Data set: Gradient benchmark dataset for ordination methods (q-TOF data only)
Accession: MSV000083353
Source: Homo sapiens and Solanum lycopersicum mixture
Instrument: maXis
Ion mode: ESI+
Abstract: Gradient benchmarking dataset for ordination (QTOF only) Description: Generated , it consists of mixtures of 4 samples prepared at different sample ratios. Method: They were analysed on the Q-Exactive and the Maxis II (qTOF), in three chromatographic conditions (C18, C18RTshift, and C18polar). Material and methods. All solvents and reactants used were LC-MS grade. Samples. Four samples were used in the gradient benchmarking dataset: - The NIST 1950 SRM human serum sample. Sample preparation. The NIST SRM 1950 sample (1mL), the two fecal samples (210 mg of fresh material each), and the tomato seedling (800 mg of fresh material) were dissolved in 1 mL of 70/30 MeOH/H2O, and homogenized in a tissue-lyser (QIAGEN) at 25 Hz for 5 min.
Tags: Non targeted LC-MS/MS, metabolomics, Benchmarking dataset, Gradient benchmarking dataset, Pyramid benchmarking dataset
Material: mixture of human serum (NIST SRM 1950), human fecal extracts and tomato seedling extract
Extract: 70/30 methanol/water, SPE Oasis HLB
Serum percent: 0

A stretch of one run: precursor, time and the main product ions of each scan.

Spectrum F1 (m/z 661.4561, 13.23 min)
495.266: 100%, 551.330: 50%, 439.204: 40%, 661.462: 38%, 349.197: 29%, 496.270: 21%, 607.391: 20%, 383.139: 15%, 405.226: 14%, 350.212: 13%, 552.331: 11%, 659.518: 8%, 495.165: 7%, 313.283: 7%, 547.445: 7%, 215.173: 5%, 497.270: 5%, 406.224: 5%, 109.097: 5%, 137.059: 4%, 173.138: 4%, 243.039: 4%

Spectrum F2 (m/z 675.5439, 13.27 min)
357.278: 100%, 358.282: 23%, 339.268: 15%, 247.168: 12%, 261.185: 11%, 215.180: 9%, 311.274: 9%, 247.242: 8%, 321.257: 7%, 265.250: 7%, 175.148: 6%, 275.200: 6%, 135.115: 6%, 195.135: 6%, 221.151: 5%, 189.163: 5%, 149.133: 5%, 161.131: 5%, 283.263: 5%, 163.148: 5%, 147.116: 5%, 243.209: 5%

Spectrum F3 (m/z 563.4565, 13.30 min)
313.272: 100%, 215.179: 60%, 233.190: 47%, 307.225: 43%, 135.115: 24%, 314.275: 21%, 149.133: 15%, 109.098: 15%, 308.229: 14%, 121.100: 12%, 173.131: 12%, 123.114: 10%, 216.185: 10%, 239.238: 9%, 159.115: 9%, 205.195: 9%, 131.081: 8%, 107.085: 7%, 145.101: 7%, 119.084: 6%, 289.215: 6%, 187.148: 6%

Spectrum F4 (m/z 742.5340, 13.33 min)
313.274: 100%, 307.228: 56%, 314.278: 26%, 215.177: 19%, 233.188: 17%, 308.232: 15%, 234.195: 12%, 491.266: 10%, 307.189: 8%, 545.458: 8%, 257.251: 8%, 95.086: 6%, 135.113: 6%, 145.098: 5%, 629.473: 5%, 111.116: 5%, 439.289: 5%, 109.096: 5%, 184.069: 5%, 133.101: 4%, 119.091: 4%, 546.461: 4%

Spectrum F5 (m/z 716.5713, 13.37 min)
416.316: 100%, 341.283: 35%, 323.274: 31%, 417.313: 27%, 359.297: 17%, 177.128: 15%, 342.297: 13%, 324.274: 11%, 163.141: 10%, 603.447: 9%, 135.114: 9%, 163.111: 9%, 249.185: 9%, 149.124: 9%, 416.273: 9%, 245.184: 8%, 357.281: 8%, 215.181: 7%, 291.197: 7%, 265.249: 7%, 189.127: 7%, 213.161: 7%

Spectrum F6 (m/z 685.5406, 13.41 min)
575.503: 100%, 209.077: 84%, 95.088: 61%, 179.071: 59%, 311.254: 47%, 237.109: 44%, 363.187: 42%, 181.089: 41%, 251.099: 41%, 573.493: 41%

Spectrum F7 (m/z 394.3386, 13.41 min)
134.096: 100%, 322.249: 40%, 323.269: 20%

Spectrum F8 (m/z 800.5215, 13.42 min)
521.307: 100%, 519.293: 82%, 522.312: 25%, 520.288: 24%, 337.274: 15%, 523.313: 10%, 181.083: 9%, 797.514: 9%, 183.071: 8%, 336.259: 7%, 335.255: 7%, 99.037: 7%, 184.073: 7%, 109.027: 6%, 85.024: 6%, 151.145: 6%, 338.282: 6%, 519.242: 5%, 279.180: 5%, 122.107: 5%, 798.556: 5%

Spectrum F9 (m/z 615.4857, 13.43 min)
337.273: 100%, 597.487: 51%, 335.256: 49%, 261.222: 48%, 541.462: 40%, 145.101: 35%, 135.116: 35%, 149.132: 24%, 121.101: 24%, 338.273: 23%, 161.132: 22%, 177.162: 22%, 95.082: 22%, 163.146: 21%, 263.238: 21%, 173.132: 21%, 598.489: 21%, 131.084: 20%, 245.225: 19%, 119.083: 19%, 147.116: 19%, 133.100: 19%

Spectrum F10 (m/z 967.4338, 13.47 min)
799.529: 100%, 800.542: 51%, 801.548: 20%, 519.292: 10%, 521.305: 9%, 799.304: 5%, 802.542: 4%, 95.078: 3%

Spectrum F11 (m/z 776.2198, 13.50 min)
355.070: 100%, 299.062: 61%, 359.028: 43%, 223.063: 32%, 356.068: 29%, 429.089: 24%, 285.008: 22%, 371.099: 20%, 357.065: 17%, 300.058: 14%, 225.041: 13%, 360.027: 13%, 167.055: 12%, 281.048: 11%, 430.085: 11%, 373.091: 10%, 341.015: 9%, 301.060: 9%, 297.082: 8%, 337.275: 7%, 361.029: 7%, 224.064: 6%

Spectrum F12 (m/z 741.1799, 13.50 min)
299.062: 100%, 359.029: 56%, 167.054: 39%, 239.095: 33%, 300.062: 30%, 415.036: 27%, 281.051: 24%, 344.974: 23%, 225.042: 23%, 355.068: 18%, 149.043: 17%, 360.029: 15%, 301.060: 12%, 285.010: 11%, 361.026: 10%, 221.084: 9%, 416.039: 9%, 282.052: 9%, 417.032: 9%, 429.085: 9%, 341.020: 8%, 147.065: 7%

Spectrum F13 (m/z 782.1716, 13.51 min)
357.067: 100%, 356.070: 67%, 299.059: 51%, 358.067: 50%, 301.060: 48%, 355.068: 46%, 361.026: 36%, 285.008: 32%, 373.097: 30%, 360.028: 29%, 225.052: 29%, 300.061: 28%, 359.062: 27%, 223.063: 27%, 359.029: 24%, 184.074: 24%, 224.063: 22%, 374.099: 21%, 372.103: 21%, 287.002: 19%, 302.061: 19%, 431.089: 18%

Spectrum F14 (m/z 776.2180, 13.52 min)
355.069: 100%, 299.061: 49%, 359.027: 43%, 356.070: 34%, 223.063: 32%, 285.009: 29%, 371.100: 25%, 429.089: 18%, 357.068: 16%, 225.043: 15%, 300.063: 13%, 281.051: 11%, 360.027: 10%, 167.055: 10%, 341.018: 9%, 297.082: 9%, 430.088: 8%, 372.101: 8%, 373.083: 7%, 224.063: 7%, 286.010: 7%, 361.029: 6%

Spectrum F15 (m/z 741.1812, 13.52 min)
299.061: 100%, 359.028: 50%, 167.055: 34%, 239.094: 32%, 225.043: 29%, 300.062: 28%, 281.050: 25%, 149.044: 22%, 415.035: 20%, 344.976: 19%, 355.069: 17%, 360.028: 15%, 341.017: 13%, 285.011: 12%, 301.059: 11%, 221.083: 10%, 147.065: 8%, 361.024: 8%, 416.036: 8%, 240.095: 6%, 429.088: 6%, 282.052: 6%

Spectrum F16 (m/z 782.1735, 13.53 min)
357.068: 100%, 356.070: 71%, 355.069: 63%, 299.060: 53%, 361.024: 43%, 223.064: 42%, 301.056: 37%, 358.067: 36%, 359.029: 35%, 300.061: 35%, 360.028: 29%, 286.012: 29%, 224.063: 28%, 359.063: 27%, 287.009: 26%, 373.099: 23%, 302.057: 23%, 431.089: 21%, 371.100: 19%, 362.028: 19%, 225.054: 19%, 184.072: 18%

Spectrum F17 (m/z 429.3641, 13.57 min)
165.090: 100%, 177.090: 25%, 205.123: 24%, 163.111: 21%, 191.105: 19%, 149.096: 16%, 166.093: 13%, 219.137: 11%, 175.112: 7%, 177.127: 6%, 201.126: 6%, 233.151: 5%, 173.132: 5%, 159.118: 4%, 139.075: 4%, 187.112: 4%, 179.108: 3%, 275.197: 3%, 137.095: 3%, 206.127: 3%, 215.138: 3%, 220.142: 3%

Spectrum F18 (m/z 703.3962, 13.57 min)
671.382: 100%, 672.387: 34%, 645.364: 13%, 497.282: 12%, 228.148: 10%, 483.226: 9%, 647.346: 9%, 689.391: 8%, 685.391: 6%, 631.314: 6%, 701.441: 6%, 498.280: 6%, 673.383: 6%, 701.546: 5%, 646.378: 4%, 690.398: 4%, 648.341: 4%, 313.267: 4%, 629.343: 3%, 686.421: 3%, 589.306: 3%, 590.293: 3%

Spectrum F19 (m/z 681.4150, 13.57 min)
569.301: 100%, 513.237: 84%, 537.275: 69%, 481.215: 60%, 514.246: 44%, 625.367: 41%, 593.341: 37%, 591.358: 35%, 495.265: 30%, 538.282: 29%, 535.303: 28%, 570.296: 25%, 425.155: 24%, 457.175: 24%, 482.215: 23%, 626.369: 20%, 439.203: 16%, 571.307: 16%, 647.422: 16%, 241.190: 15%, 569.459: 14%, 515.252: 12%

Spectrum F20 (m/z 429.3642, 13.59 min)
165.090: 100%, 177.090: 25%, 191.106: 22%, 205.122: 22%, 163.110: 16%, 149.095: 13%, 219.137: 11%, 166.094: 11%, 175.111: 7%, 137.095: 6%, 187.111: 5%, 233.154: 5%, 247.170: 4%, 201.127: 4%, 177.125: 4%, 135.078: 4%, 215.142: 4%, 203.105: 4%, 173.132: 3%, 206.125: 3%, 159.115: 3%, 178.092: 3%

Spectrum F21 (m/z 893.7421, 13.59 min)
429.371: 100%, 165.090: 32%, 430.375: 31%, 163.112: 6%, 219.137: 5%, 205.124: 4%, 191.106: 4%, 431.378: 3%, 233.155: 3%, 166.094: 3%, 411.367: 2%, 289.216: 2%, 177.092: 2%, 303.230: 2%, 149.094: 2%, 247.167: 2%, 401.351: 2%, 164.114: 2%, 215.143: 1%, 373.307: 1%, 317.253: 1%, 261.186: 1%

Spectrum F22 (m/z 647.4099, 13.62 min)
479.232: 100%, 535.293: 95%, 536.296: 44%, 423.171: 39%, 591.367: 28%, 109.100: 27%, 149.132: 27%, 480.231: 25%, 592.362: 23%, 189.162: 22%, 257.226: 22%, 147.110: 21%, 645.500: 21%, 379.297: 20%, 106.071: 17%, 135.113: 17%, 645.398: 17%, 165.088: 17%, 645.585: 16%, 535.241: 16%, 215.185: 15%, 293.222: 14%

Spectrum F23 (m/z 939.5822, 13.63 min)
659.360: 100%, 683.361: 98%, 684.357: 35%, 660.364: 32%, 777.541: 30%, 314.277: 15%, 315.275: 13%, 576.514: 12%, 685.383: 12%, 778.596: 12%, 313.272: 10%, 521.289: 10%, 347.105: 9%

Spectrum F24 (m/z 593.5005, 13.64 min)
313.273: 100%, 337.273: 59%, 314.282: 20%, 338.276: 17%, 263.237: 15%, 575.505: 13%, 147.118: 11%, 95.084: 9%, 257.246: 9%, 239.237: 8%, 245.227: 8%, 576.509: 6%, 310.311: 6%, 137.131: 5%, 109.100: 5%, 163.146: 4%, 175.149: 4%, 121.099: 4%, 151.142: 3%, 123.115: 3%, 189.166: 3%, 264.235: 3%

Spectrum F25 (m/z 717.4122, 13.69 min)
669.400: 100%, 702.405: 91%, 670.411: 71%, 703.403: 38%, 497.281: 24%, 402.292: 24%, 671.406: 21%, 687.419: 18%, 704.410: 15%, 717.422: 15%, 403.289: 15%, 688.416: 10%, 498.281: 10%, 123.044: 8%, 441.220: 8%, 228.148: 8%, 514.235: 8%, 465.250: 8%, 81.063: 8%, 507.408: 7%, 214.125: 7%, 482.254: 7%

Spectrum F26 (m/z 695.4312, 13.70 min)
535.296: 100%, 647.420: 75%, 591.361: 64%, 479.238: 54%, 536.301: 36%, 648.422: 26%, 592.357: 24%, 423.169: 20%, 480.236: 16%, 593.364: 13%, 509.233: 11%, 147.085: 10%, 649.433: 10%, 565.300: 10%, 479.170: 8%, 510.249: 7%, 241.202: 7%, 454.189: 7%, 311.256: 7%, 535.232: 6%, 453.183: 6%, 511.276: 6%

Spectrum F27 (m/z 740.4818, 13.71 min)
647.422: 100%, 591.359: 85%, 535.296: 53%, 648.423: 53%, 592.360: 23%, 629.482: 21%, 479.236: 21%, 536.304: 18%, 304.263: 12%, 565.312: 11%, 335.250: 10%, 649.437: 10%, 306.275: 9%, 648.365: 9%, 403.207: 9%, 593.366: 8%, 696.448: 6%, 299.062: 6%, 583.332: 6%, 574.477: 6%, 537.334: 6%, 695.429: 6%

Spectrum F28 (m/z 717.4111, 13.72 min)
702.402: 100%, 669.401: 90%, 670.404: 45%, 703.403: 44%, 497.282: 21%, 402.283: 11%, 416.305: 11%, 671.415: 10%, 704.411: 9%, 687.411: 9%, 481.242: 8%, 507.404: 7%, 498.281: 7%, 514.249: 6%, 688.404: 5%, 655.395: 5%, 228.148: 4%, 214.137: 4%, 441.215: 4%, 403.296: 4%, 705.406: 3%, 647.430: 3%

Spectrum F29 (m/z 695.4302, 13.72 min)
535.297: 100%, 591.358: 69%, 479.233: 39%, 647.419: 38%, 536.296: 35%, 592.361: 29%, 648.422: 20%, 423.176: 19%, 509.242: 17%, 480.238: 13%, 453.183: 12%, 583.318: 11%, 527.250: 10%, 403.203: 8%, 510.250: 8%, 537.308: 7%, 363.172: 6%, 147.082: 6%, 565.299: 6%, 593.364: 6%, 639.388: 6%, 439.201: 5%

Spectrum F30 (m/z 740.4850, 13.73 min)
647.422: 100%, 591.354: 99%, 535.298: 67%, 648.426: 53%, 592.370: 35%, 536.296: 25%, 583.310: 21%, 565.310: 19%, 649.430: 18%, 695.439: 17%, 479.231: 17%, 696.442: 17%, 304.260: 17%, 509.253: 16%, 574.477: 16%, 629.463: 16%, 639.379: 15%, 527.252: 15%, 306.278: 13%, 640.386: 12%, 480.235: 11%, 630.477: 10%

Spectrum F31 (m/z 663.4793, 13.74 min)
495.265: 100%, 551.327: 64%, 439.202: 41%, 496.266: 32%, 607.392: 18%, 421.264: 17%, 552.328: 17%, 576.457: 15%, 440.207: 14%, 383.137: 11%, 645.476: 10%, 608.383: 10%, 558.451: 6%, 334.232: 5%, 128.032: 4%, 608.342: 4%, 119.088: 4%, 497.275: 3%, 435.290: 3%, 577.451: 3%, 578.466: 3%, 441.187: 3%

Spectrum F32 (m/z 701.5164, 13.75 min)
401.264: 100%, 402.268: 22%, 323.254: 7%, 671.388: 6%, 698.539: 4%, 125.018: 4%, 403.291: 3%, 575.499: 3%, 699.526: 3%, 256.247: 3%, 483.240: 3%, 415.306: 3%, 641.485: 3%, 221.110: 2%, 522.512: 2%, 209.079: 2%, 599.523: 2%, 403.258: 2%, 535.265: 2%, 403.347: 2%, 109.097: 2%, 377.253: 2%

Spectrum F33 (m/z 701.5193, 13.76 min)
401.265: 100%, 402.269: 24%, 699.522: 6%, 323.258: 6%, 599.506: 5%, 324.252: 3%, 125.020: 3%, 403.273: 3%, 641.505: 3%, 671.392: 2%, 642.513: 2%, 672.420: 1%, 522.523: 1%, 133.100: 1%, 483.224: 1%, 321.248: 1%, 699.421: 1%, 311.155: 1%, 403.223: 1%, 697.525: 1%, 237.094: 1%

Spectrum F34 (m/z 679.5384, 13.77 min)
301.251: 100%, 113.058: 37%, 319.262: 30%, 302.252: 17%, 283.240: 14%, 205.156: 13%, 245.226: 12%, 199.146: 11%, 147.116: 10%, 107.046: 10%, 219.208: 9%, 107.088: 9%, 185.130: 9%, 95.048: 9%, 495.265: 9%, 223.163: 9%, 135.115: 8%, 189.126: 8%, 213.164: 7%, 161.134: 7%, 171.118: 7%, 109.100: 7%

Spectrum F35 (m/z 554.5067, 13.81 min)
262.254: 100%, 250.253: 27%, 263.256: 25%, 280.267: 15%, 298.272: 13%, 233.224: 9%, 281.268: 9%, 119.085: 8%, 245.225: 8%, 251.253: 7%, 256.267: 6%, 95.085: 6%, 197.078: 5%, 237.223: 5%, 82.065: 5%, 264.260: 5%, 207.175: 4%, 536.498: 4%, 136.109: 4%, 328.210: 4%, 234.224: 3%

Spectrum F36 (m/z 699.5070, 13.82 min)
401.266: 100%, 321.240: 43%, 402.265: 24%, 322.244: 7%, 401.193: 7%, 575.499: 5%, 195.096: 5%, 415.233: 5%, 481.246: 4%, 135.115: 4%, 217.197: 4%, 177.086: 4%, 335.195: 4%, 649.415: 4%, 119.085: 3%, 159.115: 3%, 341.247: 3%, 641.527: 3%, 403.264: 3%, 355.074: 3%, 277.213: 3%, 187.144: 3%

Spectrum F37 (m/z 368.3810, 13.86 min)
312.323: 100%, 130.158: 86%, 257.268: 72%, 256.254: 56%, 313.327: 44%, 284.298: 41%, 366.371: 40%, 154.136: 36%, 123.038: 36%

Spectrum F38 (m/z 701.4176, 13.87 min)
401.266: 100%, 699.516: 66%, 321.237: 44%, 402.272: 27%, 322.247: 16%, 575.499: 10%, 671.372: 8%, 672.401: 8%, 403.267: 7%, 267.116: 6%, 217.158: 6%, 123.042: 6%, 639.489: 6%, 292.166: 5%, 698.506: 5%, 683.570: 5%, 220.196: 5%, 337.177: 5%

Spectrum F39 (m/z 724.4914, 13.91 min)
605.373: 100%, 661.435: 73%, 549.309: 63%, 495.264: 54%, 551.327: 52%, 606.379: 47%, 685.442: 46%, 567.321: 40%, 679.451: 39%, 662.442: 38%, 623.388: 35%, 607.390: 30%, 493.249: 26%, 680.451: 26%, 511.267: 25%, 663.457: 18%, 550.315: 16%, 496.269: 14%, 552.330: 13%, 686.438: 13%, 624.385: 12%, 608.395: 12%

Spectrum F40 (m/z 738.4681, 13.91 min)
567.322: 100%, 623.383: 80%, 511.260: 53%, 568.325: 40%, 679.454: 39%, 624.389: 35%, 551.326: 30%, 495.268: 26%, 512.267: 23%, 680.460: 22%, 306.276: 19%, 625.397: 13%, 304.269: 12%, 607.393: 11%, 439.204: 10%, 569.329: 10%, 493.245: 10%, 605.381: 9%, 647.418: 9%, 337.272: 8%, 440.204: 8%, 148.996: 7%

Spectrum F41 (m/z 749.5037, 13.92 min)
749.514: 100%, 493.273: 23%, 277.181: 14%, 497.310: 11%, 309.239: 9%, 494.291: 8%, 109.099: 7%, 221.152: 7%, 747.446: 7%, 249.182: 7%, 647.416: 6%, 313.266: 6%, 293.162: 6%, 309.092: 6%, 137.041: 5%

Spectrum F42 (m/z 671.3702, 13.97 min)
355.070: 100%, 285.012: 92%, 356.063: 86%, 300.058: 72%, 253.102: 56%, 265.106: 56%, 334.279: 54%, 211.092: 52%, 225.028: 51%, 281.051: 50%, 215.075: 49%, 299.070: 49%, 122.032: 47%, 669.509: 45%, 109.103: 45%

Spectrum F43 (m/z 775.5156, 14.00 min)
401.265: 100%, 497.307: 98%, 495.287: 51%, 519.290: 46%, 493.280: 36%, 521.293: 29%, 313.271: 25%, 498.311: 21%, 337.272: 19%, 359.023: 19%, 773.594: 19%, 607.407: 19%, 213.107: 18%, 123.116: 16%, 520.331: 15%, 124.085: 15%, 193.078: 15%

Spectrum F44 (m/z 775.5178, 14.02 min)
497.308: 100%, 519.293: 54%, 498.315: 23%, 520.295: 15%, 313.271: 14%, 401.268: 14%, 335.261: 9%, 475.327: 8%, 91.037: 7%, 493.273: 7%, 402.273: 6%, 97.029: 6%, 243.084: 6%, 457.313: 6%, 497.222: 6%, 183.064: 5%, 314.279: 5%, 499.320: 5%, 307.203: 5%, 123.114: 5%, 159.117: 4%, 355.062: 4%

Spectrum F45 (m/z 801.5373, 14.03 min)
801.546: 100%, 521.310: 21%, 522.310: 7%, 523.321: 4%, 337.273: 4%, 335.257: 4%, 631.475: 3%, 476.309: 2%, 263.227: 2%, 123.120: 2%

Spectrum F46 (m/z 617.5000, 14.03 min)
540.009: 100%, 617.508: 79%, 337.273: 62%, 393.968: 45%, 149.130: 35%, 477.991: 34%, 558.017: 34%, 107.083: 27%, 335.255: 27%, 109.101: 26%, 135.115: 26%, 233.230: 25%, 263.238: 25%, 543.472: 24%, 339.282: 23%, 525.452: 23%, 413.984: 23%, 455.985: 22%, 133.099: 22%, 261.225: 22%, 147.115: 21%, 415.975: 20%

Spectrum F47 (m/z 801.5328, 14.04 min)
521.308: 100%, 522.307: 30%, 337.267: 6%, 523.307: 6%, 313.268: 5%, 499.324: 5%, 246.230: 4%, 175.138: 4%, 263.231: 4%, 243.093: 3%, 163.149: 3%, 338.280: 3%, 245.228: 3%, 344.105: 3%, 91.040: 3%, 293.170: 3%, 315.242: 3%

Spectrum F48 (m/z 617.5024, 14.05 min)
540.003: 100%, 337.273: 67%, 477.990: 43%, 599.504: 37%, 339.288: 37%, 558.015: 33%, 163.148: 28%, 147.115: 25%, 455.981: 25%, 261.218: 24%, 107.084: 23%, 526.471: 22%, 149.131: 21%, 393.967: 21%, 109.100: 19%, 137.131: 19%, 135.118: 18%, 415.972: 18%, 123.113: 18%, 173.135: 18%, 177.161: 17%, 340.290: 17%

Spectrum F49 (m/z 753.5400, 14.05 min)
313.274: 100%, 335.256: 69%, 261.221: 45%, 314.274: 35%, 262.224: 16%, 573.489: 12%, 647.419: 11%, 243.208: 11%, 336.264: 10%, 369.241: 8%, 239.237: 8%, 257.246: 8%, 574.497: 7%, 317.248: 7%, 95.086: 7%, 91.053: 7%, 123.114: 6%, 327.232: 6%, 239.211: 6%, 149.123: 5%, 648.435: 5%, 121.101: 5%

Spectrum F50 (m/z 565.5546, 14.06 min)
282.279: 100%, 310.309: 98%, 299.304: 27%, 283.283: 23%, 311.314: 19%, 281.294: 18%, 309.326: 17%, 327.334: 14%, 300.308: 5%, 282.237: 4%, 284.284: 4%, 328.340: 4%, 565.563: 3%, 327.299: 2%, 312.317: 2%, 562.392: 2%, 341.302: 2%, 162.968: 2%, 211.113: 2%, 119.085: 2%

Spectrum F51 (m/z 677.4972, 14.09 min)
677.507: 100%, 435.283: 20%, 590.474: 16%, 549.306: 9%, 659.496: 7%, 495.265: 7%, 605.379: 7%, 591.483: 6%, 551.319: 6%, 675.514: 5%, 662.438: 5%, 439.199: 5%, 567.328: 5%, 511.248: 5%, 493.254: 5%, 623.406: 5%, 661.432: 4%, 606.376: 4%, 239.091: 4%, 436.280: 4%, 128.030: 4%, 311.256: 3%

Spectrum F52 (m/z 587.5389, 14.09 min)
558.011: 100%, 261.216: 36%, 131.087: 28%, 223.171: 19%, 133.102: 18%, 173.133: 16%, 335.236: 15%, 559.016: 14%, 351.962: 14%, 310.962: 13%, 354.276: 13%, 122.100: 13%, 109.105: 13%, 189.153: 13%, 121.099: 12%

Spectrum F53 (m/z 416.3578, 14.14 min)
151.074: 100%, 191.107: 33%, 416.362: 24%, 150.066: 20%, 152.080: 12%, 177.086: 10%, 192.108: 6%, 119.084: 6%, 205.129: 5%, 164.080: 4%, 159.081: 4%, 163.072: 3%, 174.108: 3%

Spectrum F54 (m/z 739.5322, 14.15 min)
461.286: 100%, 629.479: 55%, 679.455: 52%, 647.423: 49%, 623.377: 48%, 567.316: 42%, 306.285: 41%, 304.262: 38%, 439.202: 36%, 335.260: 33%, 462.289: 26%, 625.434: 25%, 680.465: 25%, 337.267: 25%, 511.268: 23%, 627.471: 22%, 421.331: 22%, 530.265: 21%, 461.231: 21%, 569.324: 20%, 193.074: 20%, 606.384: 19%

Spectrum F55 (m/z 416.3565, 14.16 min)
151.074: 100%, 191.106: 24%, 150.067: 19%, 152.079: 16%, 177.090: 7%, 192.111: 6%, 122.070: 4%, 123.079: 4%, 163.076: 3%, 164.082: 3%, 205.120: 2%, 121.065: 2%, 138.067: 2%, 124.089: 1%, 119.077: 1%, 165.097: 1%, 135.081: 1%, 173.092: 1%

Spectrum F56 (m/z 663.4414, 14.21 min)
495.263: 100%, 551.325: 55%, 439.203: 49%, 496.266: 29%, 607.392: 23%, 552.328: 21%, 383.140: 14%, 553.328: 9%, 608.392: 8%, 440.204: 8%, 495.201: 8%, 497.267: 7%, 137.094: 4%, 441.218: 4%, 238.104: 4%, 328.093: 3%, 661.467: 3%, 123.041: 3%, 307.106: 3%, 384.141: 3%, 131.082: 3%, 496.336: 3%

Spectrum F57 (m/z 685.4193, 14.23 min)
683.535: 100%, 252.087: 23%, 135.122: 22%, 263.238: 19%, 239.238: 18%, 379.216: 18%, 240.094: 18%, 209.085: 17%, 196.070: 17%, 479.236: 17%

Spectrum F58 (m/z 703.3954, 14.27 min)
671.385: 100%, 672.388: 66%, 701.430: 56%, 483.228: 27%, 685.403: 17%, 645.373: 16%, 673.393: 12%, 277.057: 9%, 647.368: 9%, 237.111: 9%, 671.270: 8%, 669.380: 7%, 631.300: 7%, 577.504: 7%, 484.231: 7%, 686.405: 7%, 147.081: 6%, 700.432: 6%, 575.505: 6%, 293.089: 6%, 483.109: 6%, 701.536: 5%

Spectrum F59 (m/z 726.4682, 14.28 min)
647.423: 100%, 685.430: 45%, 591.359: 39%, 648.421: 38%, 686.428: 31%, 552.334: 16%, 535.291: 15%, 496.273: 14%, 495.264: 14%, 551.321: 13%, 439.209: 12%, 649.439: 11%, 597.493: 10%, 607.395: 9%, 592.372: 9%, 536.306: 7%, 598.497: 7%, 648.358: 6%, 608.412: 6%, 681.421: 6%, 479.238: 6%, 664.455: 5%

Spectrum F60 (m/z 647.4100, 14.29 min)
591.358: 100%, 535.299: 100%, 536.301: 52%, 479.232: 43%, 592.364: 32%, 423.172: 17%, 480.234: 14%, 537.307: 6%, 593.362: 5%, 367.113: 4%, 481.243: 4%, 403.194: 4%, 535.181: 3%, 403.221: 3%, 424.176: 3%, 645.536: 2%, 147.114: 2%, 175.109: 2%, 329.130: 2%, 187.146: 2%, 536.220: 2%, 111.117: 2%

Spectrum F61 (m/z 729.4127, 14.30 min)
647.427: 100%, 648.426: 92%, 685.437: 59%, 686.442: 36%, 591.358: 35%, 535.298: 29%, 592.360: 28%, 683.424: 23%, 649.434: 20%, 537.306: 17%, 684.425: 14%, 149.136: 13%, 650.442: 9%, 195.122: 9%, 593.353: 8%, 536.291: 8%, 607.379: 8%, 727.494: 7%, 663.433: 7%, 253.097: 6%, 687.439: 6%, 313.280: 6%

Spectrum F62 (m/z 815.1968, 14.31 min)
299.060: 100%, 355.068: 96%, 239.095: 76%, 225.043: 53%, 285.010: 45%, 359.026: 43%, 356.066: 39%, 149.043: 37%, 167.054: 31%, 357.066: 28%, 415.034: 26%, 300.061: 25%, 281.049: 21%, 344.971: 17%, 226.042: 15%, 373.080: 15%, 267.000: 15%, 301.052: 14%, 221.085: 13%, 147.058: 13%, 341.017: 12%, 361.025: 11%

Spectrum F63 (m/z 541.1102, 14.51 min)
256.265: 100%, 311.297: 96%, 283.265: 81%, 299.061: 49%, 284.296: 42%, 285.301: 33%, 301.064: 33%, 283.042: 25%, 168.052: 22%, 88.073: 21%, 193.085: 20%, 282.276: 19%, 274.281: 19%, 181.082: 18%, 346.970: 17%, 125.003: 16%, 282.048: 16%, 137.100: 15%, 498.289: 14%, 311.194: 14%
